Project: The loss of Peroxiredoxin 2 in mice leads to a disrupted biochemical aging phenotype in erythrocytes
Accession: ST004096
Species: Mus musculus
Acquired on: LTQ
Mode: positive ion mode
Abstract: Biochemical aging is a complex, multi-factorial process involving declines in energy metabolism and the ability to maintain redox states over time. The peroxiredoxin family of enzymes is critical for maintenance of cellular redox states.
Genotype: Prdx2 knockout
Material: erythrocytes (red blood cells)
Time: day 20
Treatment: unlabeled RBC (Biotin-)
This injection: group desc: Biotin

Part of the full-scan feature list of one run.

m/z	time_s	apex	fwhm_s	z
477.6	164	1.5e4	2	-
349.8	164	1.4e4	3	-
413.3	164	1.2e4	3	-
334.0	164	1.0e4	3	-
380.0	164	9.3e3	3	-
860.4	164	8.2e3	4	-
661.7	164	7.0e3	2	-
222.1	165	6.0e4	2	-
593.7	165	5.3e4	2	-
852.6	165	4.4e4	3	-
384.1	165	3.0e4	3	-
232.0	165	2.5e4	13	-
306.0	165	2.4e4	2	-
454.9	165	2.1e4	3	-
502.4	165	1.8e4	3	-
355.0	165	1.3e4	2	-
352.0	165	1.2e4	3	1
356.1	165	1.2e4	3	1
589.8	165	1.0e4	2	-
425.9	165	9.7e3	3	-
415.2	165	8.0e3	2	-
618.7	165	7.5e3	2	-
381.1	165	7.0e3	3	-
500.8	165	2.6e4	2	-
595.1	165	2.5e4	2	-
416.1	165	2.3e4	2	-
301.8	165	1.8e4	2	-
368.4	165	1.3e4	3	-
315.0	165	1.2e4	4	-
523.2	165	1.2e4	3	-
315.7	165	1.2e4	2	-
264.1	165	1.1e4	12	-
298.0	165	1.0e4	6	-
339.1	165	1.0e4	3	-
387.3	165	1.0e4	3	-
373.9	165	9.8e3	2	-
513.9	165	9.2e3	3	-
371.2	165	9.1e3	3	-
487.2	165	8.9e3	3	-
319.2	165	7.5e3	3	-
346.7	165	7.2e3	2	-
592.5	165	7.1e3	3	-
351.0	165	6.8e3	4	-
362.0	165	3.3e4	2	-
259.8	165	3.2e4	5	-
330.9	165	3.0e4	4	1
369.5	165	1.3e4	3	-
108.1	165	9.9e3	3	-
364.3	165	9.6e3	1	-
482.8	166	9.6e3	3	-
346.0	166	8.3e3	7	-
311.1	166	7.3e3	5	-
145.1	167	1.7e4	25	-
309.1	167	1.2e4	4	-
328.2	167	1.1e4	3	-
208.1	167	1.5e4	11	-
193.2	167	1.8e4	13	-
323.3	167	1.0e4	13	-
458.5	168	7.3e3	5	-
458.9	168	2.2e4	3	1
252.0	168	1.8e4	3	-
419.1	168	1.5e4	10	-
271.2	168	1.0e4	13	-
257.1	169	2.0e4	2	-
270.1	169	1.4e4	2	-
369.3	169	7.3e3	9	-
340.2	169	1.9e4	2	1
560.2	169	1.7e4	2	1
118.2	169	1.6e4	13	-
339.2	169	1.4e4	2	-
318.2	169	9.8e3	2	-
500.1	170	2.7e4	3	1
121.1	170	2.8e4	11	-
371.3	171	8.5e3	3	-
459.1	171	1.0e4	2	-
393.2	171	7.7e3	2	-
412.8	171	7.2e3	4	-
402.2	171	5.8e4	2	1
407.4	171	9.0e3	3	-
117.2	171	7.7e3	10	-
162.1	172	1.9e4	11	-
411.1	172	1.5e4	11	-
230.1	172	1.4e4	11	-
307.2	172	6.7e3	6	-
132.2	172	1.8e4	33	-
122.2	172	1.2e4	12	-
416.0	172	9.4e3	4	-
410.2	172	9.0e3	18	-
216.2	173	1.8e4	12	-
211.0	173	3.1e4	3	-
312.3	173	1.0e4	5	-
194.1	174	3.5e4	8	-
142.2	174	7.6e3	11	-
329.3	175	1.9e4	7	-
243.1	175	1.1e4	9	-
364.8	175	5.2e4	2	-
348.1	175	1.9e4	3	1
387.0	175	1.2e4	3	-
297.1	175	1.0e4	10	-
263.1	175	8.6e3	2	-
